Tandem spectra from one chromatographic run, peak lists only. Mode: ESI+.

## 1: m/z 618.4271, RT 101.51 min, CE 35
538.4072 [100] 525.4071 [83] 352.2695 [62] 599.6475 [58] 600.5647 [52] 472.3690 [26]
221.1502 [20] 526.4448 [19] 325.2333 [17] 225.2492 [11] 581.5089 [11] 582.5724 [9]
299.1595 [9] 391.3488 [8] 389.3653 [7] 603.4464 [6] 247.1564 [6] 392.3212 [6]
365.3469 [6] 209.1655 [5] 249.1765 [5] 197.1743 [5]

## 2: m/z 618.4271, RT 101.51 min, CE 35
538.4169 [100] 352.2867 [63] 600.3702 [44] 526.4561 [31] 472.4081 [23] 325.2504 [16]
539.4606 [13] 601.3730 [12] 582.5135 [11] 353.3845 [11] 221.2518 [10] 391.3170 [8]
525.3458 [8] 365.3449 [7] 481.3475 [5] 225.1896 [5] 378.4325 [5] 299.0320 [5]
432.1021 [5] 247.2278 [4] 366.2863 [4] 389.4587 [4]

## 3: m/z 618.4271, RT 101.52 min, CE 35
601.4620 [100] 353.2939 [88] 352.2949 [59] 539.4380 [44] 527.4590 [36] 561.2853 [33]
602.4904 [27] 583.4780 [19] 473.5034 [15] 390.2543 [13] 538.4096 [12] 379.3540 [11]
378.3932 [10] 392.3318 [10] 604.5453 [10] 526.4744 [9] 354.3527 [9] 472.3565 [9]
337.2833 [9] 221.0729 [9] 325.2801 [8] 389.3582 [8]

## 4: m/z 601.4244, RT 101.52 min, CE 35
583.4470 [100] 509.3888 [42] 584.5010 [28] 221.0772 [21] 491.3875 [20] 565.4515 [14]
393.3474 [14] 510.4576 [8] 377.3985 [7] 209.1843 [6] 375.2562 [5] 207.1346 [5]
492.4967 [4]

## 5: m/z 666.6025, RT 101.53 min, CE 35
649.6935 [100] 648.7488 [57] 607.4349 [40] 635.3328 [32] 608.7116 [29] 652.5555 [29]
594.4903 [28] 414.4708 [22] 457.5166 [21] 469.5641 [21] 630.9980 [16] 637.5594 [15]
218.8922 [14] 551.0456 [13] 595.5351 [11] 639.4313 [11] 345.2714 [11] 443.6757 [10]
622.5997 [10] 370.1982 [10] 433.4338 [10] 532.7356 [10]

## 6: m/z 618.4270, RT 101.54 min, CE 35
601.4060 [100] 353.2614 [75] 352.3365 [54] 602.4698 [43] 539.4950 [36] 561.4406 [35]
527.4667 [25] 583.5330 [22] 604.4969 [17] 366.2219 [16] 392.3082 [15] 379.4080 [15]
311.2964 [13] 225.2355 [12] 354.3016 [11] 584.6296 [11] 221.1209 [11] 559.4174 [11]
540.5468 [11] 492.3228 [10] 538.7891 [10] 312.1621 [10]

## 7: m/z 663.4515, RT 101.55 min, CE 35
607.4731 [100] 551.2876 [50] 497.6744 [30] 498.5551 [6] 645.6675 [4]

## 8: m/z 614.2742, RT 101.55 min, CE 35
595.5307 [100] 596.5051 [29] 463.4673 [20] 461.3261 [12] 567.5206 [10] 569.0891 [10]
563.4056 [9] 539.5640 [9] 571.4976 [7] 553.3904 [7] 335.3674 [7] 564.3430 [6]
554.6770 [6] 585.4796 [5] 555.4461 [5] 556.4651 [5] 277.2851 [5] 361.4031 [5]
231.2501 [5] 283.0747 [4] 497.4007 [4] 225.2036 [4]

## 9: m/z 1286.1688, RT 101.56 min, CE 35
1039.5146 [100] 1122.6953 [92] 1093.0509 [85] 1203.6853 [81] 1116.0750 [68] 1250.9366 [64]
561.5931 [58] 642.1901 [49] 1268.7417 [44] 1242.0209 [42] 667.3627 [38] 1034.6731 [31]
1227.1136 [29] 1099.0177 [26] 1240.0167 [25] 747.9290 [24] 664.7057 [24] 1255.3807 [24]
1005.5597 [21] 998.0002 [15] 955.3528 [15] 724.4340 [14]

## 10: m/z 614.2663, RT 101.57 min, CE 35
595.5056 [100] 596.5274 [32] 463.3184 [22] 567.6242 [20] 563.3893 [17] 585.5043 [14]
581.4317 [10] 553.4374 [10] 569.8665 [9] 557.0378 [8] 522.1398 [8] 313.2792 [8]
515.6660 [8] 485.4946 [7] 564.2877 [7] 405.3060 [7] 353.4275 [7] 301.2137 [7]
448.8711 [7] 539.3638 [6] 525.4738 [6] 511.1533 [6]

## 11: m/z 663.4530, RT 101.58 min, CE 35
607.2984 [100] 551.4398 [49] 497.7405 [16] 495.4136 [7] 498.6752 [6] 550.8038 [5]

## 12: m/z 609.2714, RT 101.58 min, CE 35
549.4091 [100] 531.3762 [99] 591.3456 [67] 548.3872 [20] 476.4373 [12] 550.2799 [8]
532.3908 [6] 533.4633 [5] 552.3095 [5]

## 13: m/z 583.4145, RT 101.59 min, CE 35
565.4731 [100] 491.4178 [42] 566.5695 [29] 325.2761 [15] 509.5532 [12] 471.5446 [12]
473.5148 [12] 547.5558 [11] 283.2626 [11] 492.3763 [11] 483.4429 [11] 527.0741 [9]
455.5115 [9] 301.1423 [8] 528.1657 [8] 555.4244 [8] 511.6047 [7] 457.3417 [7]
538.1230 [7] 465.4743 [7] 261.2162 [6] 239.2669 [6]

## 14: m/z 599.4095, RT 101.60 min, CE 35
580.5687 [100] 581.4954 [85] 371.1605 [52] 563.5252 [21] 470.3383 [15] 553.2986 [14]
507.5121 [14] 295.3043 [10] 515.4255 [10] 431.4597 [10] 523.4108 [9] 311.3223 [9]
541.5455 [9] 349.2037 [9] 221.0693 [8] 506.5182 [8] 327.2168 [7] 265.2140 [7]
517.2127 [7] 415.6727 [7] 291.3074 [7] 337.3969 [7]

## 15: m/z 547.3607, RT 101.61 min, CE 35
296.3003 [100] 529.5095 [63] 528.5223 [38] 331.2514 [20] 487.4169 [16] 501.4362 [14]
461.3635 [11] 477.1590 [11] 503.4526 [10] 530.8000 [10] 475.3295 [9] 395.4651 [8]
335.3555 [8] 433.8683 [8] 489.5408 [7] 517.3857 [7] 473.3995 [7] 311.3380 [6]
194.9950 [6] 485.6985 [6] 463.3467 [6] 432.1297 [5]

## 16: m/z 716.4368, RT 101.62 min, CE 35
698.1000 [100] 222.0962 [16] 679.4664 [13] 667.6548 [13] 569.1296 [13] 698.8325 [12]
210.9016 [10] 540.5720 [10] 345.4051 [8] 465.0610 [8] 491.4108 [7] 681.3372 [7]
327.0741 [7] 653.6869 [6] 647.9682 [6] 658.3572 [6] 543.5447 [6] 346.3370 [5]
654.5974 [5] 219.1178 [5] 463.3553 [5] 527.4319 [5]

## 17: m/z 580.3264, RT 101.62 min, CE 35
561.4299 [100] 562.5417 [61] 275.3315 [34] 521.4837 [21] 427.2978 [15] 397.2271 [14]
349.2762 [13] 520.6155 [12] 551.6178 [11] 377.0792 [11] 534.3578 [10] 405.8413 [10]
430.8583 [10] 391.3806 [10] 441.3808 [10] 537.6791 [10] 195.1317 [9] 491.5795 [9]
487.5164 [9] 519.5267 [8] 557.1161 [8] 292.0760 [8]

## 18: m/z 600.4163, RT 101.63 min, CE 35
582.4393 [100] 581.5521 [73] 564.4548 [52] 507.5105 [31] 221.1151 [30] 563.5977 [25]
255.1318 [24] 508.3873 [24] 549.5270 [20] 377.2534 [19] 431.5087 [18] 313.3481 [17]
365.2336 [16] 299.1838 [16] 347.4137 [15] 209.1827 [15] 273.2165 [15] 490.3861 [15]
285.1747 [14] 429.4459 [14] 233.0370 [14] 360.3151 [13]

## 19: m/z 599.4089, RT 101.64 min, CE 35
581.5411 [100] 580.6077 [74] 507.5021 [28] 371.3700 [28] 563.5163 [27] 506.4896 [17]
553.3344 [17] 525.3911 [17] 221.1338 [16] 299.2153 [15] 291.2444 [13] 431.4187 [13]
425.4268 [13] 364.8260 [12] 441.4178 [11] 251.2771 [10] 541.6312 [10] 379.2420 [10]
391.3378 [9] 571.5547 [9] 499.5742 [8] 543.1702 [8]

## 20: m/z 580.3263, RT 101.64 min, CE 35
561.5096 [100] 349.2355 [42] 562.3171 [28] 543.6502 [27] 547.5695 [20] 329.3038 [20]
397.2563 [18] 487.1835 [18] 521.5663 [17] 519.6146 [14] 309.3369 [13] 510.7958 [12]
493.2687 [12] 275.2443 [11] 533.2662 [11] 277.2634 [11] 517.5359 [10] 520.3843 [9]
491.4025 [9] 369.3026 [8] 273.3326 [8] 372.4458 [8]

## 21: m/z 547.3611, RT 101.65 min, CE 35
529.4634 [100] 528.4673 [38] 503.3764 [13] 192.1995 [13] 491.2939 [11] 501.1726 [10]
412.3427 [10] 227.1873 [9] 343.3466 [9] 518.4400 [9] 267.3002 [8] 459.3484 [8]
505.4007 [8] 458.4301 [8] 515.4837 [8] 242.0976 [7] 475.4312 [7] 393.3045 [7]
313.3406 [7] 383.7410 [6] 209.1288 [6] 381.3946 [6]

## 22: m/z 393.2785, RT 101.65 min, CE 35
375.2852 [100] 253.2248 [44] 157.0564 [31] 301.2786 [23] 235.1385 [23] 175.1286 [22]
209.0476 [21] 374.3296 [19] 159.1715 [19] 265.1961 [18] 239.1311 [18] 145.0501 [16]
357.3198 [16] 169.1100 [15] 225.2038 [15] 319.3431 [14] 173.1214 [14] 197.1908 [14]
211.2243 [12] 161.1745 [12] 223.2096 [12] 295.2556 [11]

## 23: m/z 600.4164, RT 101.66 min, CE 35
582.4150 [100] 581.4691 [76] 564.5717 [43] 255.1594 [32] 508.4241 [29] 507.4369 [25]
209.1471 [23] 221.0596 [22] 549.4816 [16] 249.1176 [15] 291.2998 [15] 563.4027 [15]
396.3395 [15] 363.3124 [15] 360.2883 [14] 270.1979 [13] 567.5548 [13] 347.2728 [13]
237.2563 [12] 365.2664 [12] 233.1476 [12] 197.2094 [12]

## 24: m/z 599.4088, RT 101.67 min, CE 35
581.4979 [100] 580.6116 [38] 507.4398 [35] 563.4518 [22] 371.1252 [20] 221.1524 [15]
431.2537 [13] 291.2242 [12] 391.3811 [12] 233.2007 [9] 209.0413 [8] 567.1255 [7]
523.5640 [7] 364.8336 [7] 299.1853 [7] 557.4952 [7] 425.2816 [7] 441.2713 [6]
247.2731 [6] 271.1911 [6] 321.3627 [6] 443.3138 [5]

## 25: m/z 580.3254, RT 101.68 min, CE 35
561.5339 [100] 562.4518 [33] 349.0761 [22] 523.4605 [18] 517.5769 [16] 329.1182 [16]
521.4880 [15] 508.3389 [14] 501.3629 [14] 537.4062 [12] 505.3834 [12] 551.4952 [12]
435.3480 [11] 407.4880 [11] 506.3811 [11] 296.2476 [11] 544.7612 [10] 481.2960 [10]
488.5346 [9] 346.3947 [8] 536.5858 [8] 546.7070 [8]

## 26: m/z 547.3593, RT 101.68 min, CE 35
529.4671 [100] 528.6392 [47] 511.3775 [36] 530.4417 [24] 296.3424 [16] 510.6653 [16]
461.0635 [15] 267.1178 [15] 297.3093 [14] 407.2266 [13] 365.2529 [12] 505.5268 [11]
431.5008 [11] 489.2853 [10] 413.1863 [10] 277.0427 [10] 487.4424 [10] 493.3851 [9]
532.6011 [9] 367.2763 [9] 343.3160 [9] 345.2145 [9]

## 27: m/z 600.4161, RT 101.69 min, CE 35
582.4421 [100] 581.3987 [56] 564.5245 [34] 507.4481 [33] 508.3544 [22] 291.2198 [21]
563.5440 [21] 221.1574 [18] 255.3064 [16] 285.2519 [15] 195.1309 [13] 209.2093 [12]
261.2256 [12] 199.2135 [12] 472.4781 [12] 431.3095 [11] 347.3451 [11] 549.5212 [11]
391.3906 [11] 197.1394 [11] 273.3348 [11] 235.2323 [10]

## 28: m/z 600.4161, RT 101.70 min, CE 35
582.4384 [100] 564.4229 [45] 583.5746 [37] 508.4577 [31] 411.2808 [28] 255.1763 [26]
396.1945 [16] 209.1756 [16] 549.4433 [15] 490.5100 [13] 313.2830 [13] 221.1564 [12]
233.2246 [11] 235.1352 [11] 567.6122 [11] 273.2668 [10] 197.2028 [10] 301.2404 [10]
365.3137 [10] 377.4000 [10] 360.3391 [10] 472.4304 [10]

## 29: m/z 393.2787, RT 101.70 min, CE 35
375.3044 [100] 253.1021 [49] 175.0847 [26] 209.1533 [24] 157.0367 [24] 301.2438 [23]
374.3175 [22] 225.1389 [20] 169.1109 [19] 197.1510 [18] 171.0892 [18] 235.2384 [17]
183.0910 [17] 265.2219 [16] 187.1175 [16] 239.2545 [16] 145.0584 [16] 161.1052 [15]
173.0187 [15] 211.1920 [14] 223.1600 [14] 283.2050 [13]

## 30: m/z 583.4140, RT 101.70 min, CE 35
564.7143 [100] 565.4876 [68] 509.2815 [28] 491.5467 [28] 399.3179 [16] 479.4431 [16]
509.9986 [14] 403.6945 [14] 471.7116 [14] 537.4528 [14] 297.1676 [12] 568.5664 [12]
415.4395 [11] 420.6896 [11] 367.3230 [11] 309.3009 [10] 495.4333 [10] 499.3089 [10]
393.0427 [10] 407.4105 [10] 527.4964 [9] 375.3732 [9]

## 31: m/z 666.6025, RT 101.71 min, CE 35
554.3098 [100] 610.2839 [86] 648.6944 [69] 566.3127 [41] 649.5433 [36] 485.8386 [17]
631.4642 [16] 647.6838 [16] 549.3660 [15] 623.5478 [14] 460.4866 [14] 468.5397 [13]
498.4637 [13] 621.6491 [10] 592.8967 [10] 597.6331 [10] 630.5512 [9] 238.1379 [9]
606.7114 [9] 497.5678 [9] 347.2339 [9] 335.3143 [8]

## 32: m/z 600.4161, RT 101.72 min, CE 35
582.4490 [100] 583.4588 [73] 564.4948 [69] 255.2281 [31] 508.4627 [28] 565.4465 [28]
411.2313 [28] 299.2654 [25] 365.2376 [24] 472.3181 [20] 237.1472 [20] 221.2524 [19]
209.1460 [17] 549.4329 [17] 285.2232 [17] 270.2475 [17] 275.3234 [17] 233.2312 [16]
396.4236 [16] 490.4048 [16] 207.1932 [16] 273.1741 [16]

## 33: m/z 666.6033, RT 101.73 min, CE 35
648.7655 [100] 609.3642 [44] 610.3528 [39] 650.7480 [34] 497.3133 [22] 620.9584 [20]
552.6357 [20] 440.7629 [19] 631.8375 [15] 647.8376 [15] 614.7697 [12] 382.7598 [12]
202.8748 [10] 554.4998 [10] 498.4746 [9] 509.6099 [9] 541.4882 [9] 372.6651 [9]
424.7701 [8] 564.6424 [8] 553.4245 [8] 388.9617 [7]

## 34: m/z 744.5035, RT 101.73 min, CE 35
699.4465 [100] 601.3719 [73] 726.6074 [65] 239.0135 [61] 431.4055 [59] 571.1031 [59]
669.4931 [56] 545.5020 [42] 617.2866 [40] 314.3103 [34] 688.7538 [33] 727.3208 [33]
610.2266 [33] 261.2475 [33] 623.9029 [31] 700.2689 [30] 684.3488 [30] 453.7293 [28]
715.0439 [28] 717.6480 [26] 451.7716 [22] 460.2765 [21]

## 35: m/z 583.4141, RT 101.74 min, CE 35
565.3799 [100] 564.4162 [47] 491.3873 [24] 547.5782 [16] 473.5240 [16] 509.4216 [13]
515.4546 [12] 527.3303 [12] 566.4684 [12] 465.4413 [11] 537.5278 [11] 469.3248 [10]
433.5223 [10] 523.2337 [10] 555.4792 [9] 283.2883 [9] 413.4102 [8] 524.5314 [8]
221.0466 [8] 435.2610 [8] 539.4797 [8] 395.3107 [8]

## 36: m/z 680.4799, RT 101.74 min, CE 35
624.4045 [100] 662.0038 [85] 568.4614 [29] 662.6721 [25] 567.8070 [19] 619.5368 [15]
663.5067 [15] 512.4986 [14] 215.2529 [13] 452.1052 [13] 608.7393 [13] 606.5255 [11]
609.7790 [10] 469.5056 [10] 605.8184 [10] 644.5916 [9] 319.9294 [9] 648.9722 [8]
404.4902 [8] 596.6855 [7] 623.3509 [7] 522.5812 [7]

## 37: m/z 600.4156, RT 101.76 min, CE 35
582.4299 [100] 583.4245 [47] 564.4269 [44] 508.3989 [27] 255.2201 [26] 565.3775 [24]
549.3919 [14] 299.1971 [14] 273.1757 [14] 509.4579 [13] 221.1631 [13] 507.5247 [13]
263.2585 [12] 411.2263 [12] 567.5681 [12] 396.4133 [12] 365.3165 [12] 378.2911 [12]
491.5431 [10] 247.2589 [10] 333.3968 [10] 195.1048 [10]

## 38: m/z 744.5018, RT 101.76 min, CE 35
726.7744 [100] 552.6554 [39] 639.4333 [30] 580.0361 [30] 654.1713 [29] 613.8623 [28]
445.3914 [28] 698.1282 [28] 376.0945 [27] 562.3907 [27] 643.6988 [21] 614.6820 [21]
683.6336 [21] 255.0350 [20] 610.2911 [19] 571.4661 [18] 699.7986 [18] 540.6352 [18]
254.2453 [17] 587.4201 [17] 685.7787 [16] 432.2490 [16]

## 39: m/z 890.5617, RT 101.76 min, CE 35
871.7205 [100] 831.4962 [34] 873.6537 [33] 455.1171 [30] 872.7202 [30] 725.2996 [28]
361.3668 [24] 843.6966 [23] 699.6953 [23] 829.5032 [23] 733.4323 [21] 611.3995 [21]
651.6077 [18] 598.6013 [18] 577.4311 [17] 790.6989 [15] 789.6743 [15] 854.7209 [15]
732.4758 [15] 295.3652 [15] 777.4688 [14] 685.5690 [14]

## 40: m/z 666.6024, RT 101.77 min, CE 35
648.7459 [100] 649.5399 [66] 607.4508 [65] 606.4189 [32] 647.6147 [30] 609.6094 [30]
610.4272 [30] 268.9965 [29] 554.1710 [26] 622.6553 [26] 650.3051 [24] 324.3581 [22]
553.4903 [21] 634.2967 [20] 372.3306 [17] 530.4656 [17] 229.1432 [16] 463.5490 [15]
583.1983 [15] 592.6998 [14] 445.0794 [14] 425.2945 [14]

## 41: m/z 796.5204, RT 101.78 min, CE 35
778.5768 [100] 624.5096 [63] 613.5833 [55] 615.2128 [53] 739.4930 [53] 736.7583 [48]
549.6153 [46] 751.9222 [38] 651.5104 [36] 491.5583 [29] 662.2485 [26] 404.1013 [23]
486.4888 [23] 622.7404 [22] 779.6536 [22] 529.6390 [21] 530.7310 [21] 567.7123 [19]
734.5461 [18] 767.9861 [18] 465.5060 [18] 705.6022 [18]

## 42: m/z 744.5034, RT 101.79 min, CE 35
726.9511 [100] 531.6304 [89] 683.4291 [84] 572.5529 [78] 707.5806 [76] 685.7891 [65]
467.4824 [58] 547.0165 [57] 253.0433 [53] 451.3043 [51] 491.6721 [44] 716.8939 [44]
645.0093 [38] 421.3391 [36] 631.2839 [35] 610.7534 [34] 708.6733 [30] 468.4343 [30]
684.2664 [27] 255.2553 [26] 598.2555 [24] 696.7360 [24]

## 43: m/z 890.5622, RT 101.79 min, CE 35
871.8581 [100] 871.2471 [98] 701.3515 [78] 872.6532 [75] 725.7650 [70] 844.9940 [40]
571.5099 [40] 771.5617 [37] 829.6389 [36] 731.4617 [34] 743.4097 [33] 741.6048 [29]
647.6779 [29] 803.7474 [28] 756.4718 [28] 656.5849 [27] 827.0372 [26] 493.3691 [25]
543.1436 [25] 726.5601 [25] 687.5760 [25] 553.6815 [24]

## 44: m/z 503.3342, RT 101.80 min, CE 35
484.4608 [100] 485.4219 [95] 414.8252 [37] 281.1677 [30] 409.0712 [23] 405.2971 [22]
467.2697 [19] 393.4562 [19] 445.6845 [18] 411.2765 [17] 251.1301 [16] 269.1555 [16]
421.7199 [16] 425.3452 [15] 365.2483 [15] 486.2412 [14] 429.3183 [14] 305.3261 [14]
441.0122 [13] 297.2839 [12] 208.9228 [12] 320.3755 [12]

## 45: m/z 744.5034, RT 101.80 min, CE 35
583.6134 [100] 727.5161 [38] 493.2570 [27] 709.2801 [19] 241.1045 [15] 726.7947 [13]
503.6755 [12] 702.1270 [12] 611.5289 [11] 701.5170 [11] 501.1310 [10] 433.4208 [10]
491.3459 [9] 331.2593 [9] 479.3992 [9] 527.8839 [8] 365.2565 [7] 379.1509 [7]
417.3304 [7] 673.6360 [7] 415.1285 [6] 605.5099 [6]

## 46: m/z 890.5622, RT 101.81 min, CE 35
855.4671 [100] 872.5611 [34] 873.6312 [28] 833.6616 [17] 726.7166 [15] 690.6213 [13]
677.3259 [12] 805.4857 [11] 533.6577 [10] 831.6204 [10] 527.0499 [10] 846.6929 [10]
817.0897 [10] 708.8824 [10] 528.4525 [8] 501.6066 [8] 702.9533 [8] 827.7637 [8]
729.2740 [8] 844.4720 [7] 791.8229 [7] 769.8163 [7]

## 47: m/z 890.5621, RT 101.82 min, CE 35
871.7685 [100] 828.7029 [29] 577.5822 [28] 846.9122 [27] 701.6339 [26] 872.6948 [25]
843.7003 [25] 853.5972 [25] 715.4776 [23] 718.4680 [21] 497.2381 [20] 873.6554 [20]
830.6296 [19] 725.6774 [18] 561.2891 [18] 459.6887 [18] 789.7714 [17] 829.6091 [17]
676.4304 [16] 854.9495 [15] 598.9991 [15] 595.8680 [15]

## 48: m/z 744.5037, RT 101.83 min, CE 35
583.6485 [100] 727.4682 [37] 493.4415 [25] 581.4464 [10] 709.4918 [9] 726.5263 [8]
514.9760 [7] 476.7645 [6] 529.4603 [6] 728.1968 [6] 210.9855 [5] 673.8262 [5]
595.4439 [5] 655.7746 [5] 586.6610 [5] 625.6837 [5] 713.4821 [4] 563.1898 [4]
591.3906 [4] 691.9643 [4] 683.4421 [4]

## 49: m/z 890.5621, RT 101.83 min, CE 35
873.3044 [100] 855.4902 [73] 819.5097 [24] 465.4897 [22] 401.1983 [21] 727.4988 [16]
773.7264 [14] 846.7531 [14] 791.6103 [13] 593.6765 [12] 833.7879 [12] 777.5122 [11]
854.6546 [11] 527.4540 [10] 611.5840 [10] 803.8524 [10] 835.5190 [10] 828.6924 [10]
371.8554 [10] 689.7219 [9] 874.2134 [9] 636.9685 [9]

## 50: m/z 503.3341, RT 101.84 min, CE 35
485.4813 [100] 484.5381 [98] 445.5103 [43] 305.2674 [20] 281.2491 [19] 415.3709 [17]
466.1365 [16] 403.4297 [16] 475.6835 [16] 457.3141 [15] 467.3076 [15] 446.4953 [14]
429.0352 [14] 352.9880 [12] 277.3112 [12] 161.1045 [12] 372.1075 [11] 373.2477 [11]
427.8272 [10] 432.2451 [10] 337.2050 [10] 331.3659 [9]

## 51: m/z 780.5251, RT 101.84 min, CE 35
762.7325 [100] 748.2875 [74] 761.7921 [70] 763.4370 [59] 538.5801 [58] 730.8209 [56]
752.7279 [52] 408.4166 [51] 637.4155 [51] 500.5494 [46] 570.6137 [40] 664.6017 [39]
616.3882 [39] 551.4097 [38] 526.4697 [37] 347.1814 [32] 720.1699 [26] 407.2746 [25]
638.8484 [19] 682.7939 [18] 438.1067 [17] 600.4588 [17]

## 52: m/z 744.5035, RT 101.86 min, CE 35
583.5814 [100] 727.6084 [11] 581.4777 [9] 493.3087 [6] 709.7211 [6]

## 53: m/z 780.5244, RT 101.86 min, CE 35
527.5078 [100] 616.5333 [99] 471.4933 [86] 487.2742 [83] 762.1385 [80] 763.7725 [79]
542.3363 [68] 641.0640 [63] 744.7249 [59] 721.7084 [59] 761.3513 [58] 724.9780 [57]
613.2992 [41] 554.8146 [39] 355.2488 [35] 466.1539 [33] 499.4658 [33] 734.6577 [33]
567.1772 [32] 733.8017 [32] 735.6302 [31] 591.9095 [30]

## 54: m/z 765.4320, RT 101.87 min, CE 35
601.4839 [100] 746.9193 [18] 747.6328 [15] 412.0831 [9] 729.5079 [8] 719.8477 [8]
749.6110 [7] 477.3602 [7] 510.2842 [7] 585.3922 [6] 705.4927 [6] 641.0272 [6]
583.5469 [6] 533.1548 [5] 592.7582 [5] 304.9466 [5] 737.8987 [5] 508.8460 [5]
720.9152 [5] 695.6735 [4] 706.6359 [4]

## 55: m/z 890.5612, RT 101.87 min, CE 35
872.7237 [100] 855.6905 [89] 873.6295 [77] 833.8178 [59] 727.5153 [40] 829.9810 [34]
803.0714 [30] 845.7808 [29] 663.2568 [28] 729.8477 [26] 735.5756 [25] 809.5768 [25]
539.4871 [25] 602.8206 [24] 726.6227 [23] 592.7651 [21] 830.8110 [20] 533.7044 [20]
832.9405 [20] 373.3381 [19] 854.8519 [19] 640.6984 [18]

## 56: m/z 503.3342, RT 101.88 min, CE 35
485.2774 [100] 484.3976 [44] 475.3376 [40] 459.5260 [35] 415.2786 [34] 457.4626 [31]
392.2835 [26] 389.7092 [24] 467.5287 [22] 447.3278 [22] 224.1906 [21] 278.9018 [21]
443.5170 [18] 410.4316 [18] 421.3810 [16] 466.3655 [16] 298.2716 [15] 440.8253 [15]
393.3573 [14] 382.4332 [14] 200.9396 [13] 500.7862 [12]

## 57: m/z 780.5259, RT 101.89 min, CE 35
720.6441 [100] 762.7083 [89] 721.6039 [68] 527.2841 [62] 761.5717 [52] 525.9186 [52]
709.1116 [50] 551.4783 [45] 764.8448 [43] 763.6277 [40] 705.2835 [40] 665.1989 [40]
550.8150 [38] 511.9897 [36] 752.7120 [36] 723.8589 [34] 530.7341 [34] 602.8344 [33]
247.1985 [33] 561.5269 [32] 350.2614 [30] 504.1959 [28]

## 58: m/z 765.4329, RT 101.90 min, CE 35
601.3776 [100] 747.5181 [14] 603.7679 [8] 579.4806 [7] 569.5043 [5] 638.2653 [5]
333.3089 [5] 649.4717 [5] 645.8792 [4] 595.2997 [4] 589.5391 [4]

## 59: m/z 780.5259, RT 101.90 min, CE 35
617.4387 [100] 763.6214 [24] 693.6032 [20] 721.5923 [16] 735.3092 [16] 749.1705 [16]
711.6050 [15] 508.1595 [15] 667.4847 [14] 613.4122 [14] 437.4472 [13] 367.1399 [13]
599.4492 [10] 595.2574 [9] 287.0969 [9] 548.7092 [9] 375.3625 [9] 681.3174 [9]
751.7505 [9] 526.6038 [9] 683.6293 [9] 762.5004 [8]

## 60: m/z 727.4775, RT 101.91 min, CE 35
277.2544 [100] 527.3763 [57] 509.5499 [56] 491.7133 [52] 709.3194 [46] 681.6332 [39]
295.3202 [38] 563.3138 [24] 459.2910 [18] 673.7293 [17] 709.9708 [17] 243.1965 [16]
545.2615 [14] 555.1829 [13] 343.0697 [13] 666.7662 [13] 516.0173 [13] 556.8738 [13]
551.4905 [12] 474.9874 [11] 567.7198 [10] 259.1220 [10]

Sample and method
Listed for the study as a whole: Petroselinum crispum, blank sample
Instrument: LTQ-FT (Thermo Fisher Scientific)
This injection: cultivar: Paramount; tissue: shoot; organism: Petroselinum crispum; treatment: cultivation shelf grown
Project: LC-MS analysis of parsley
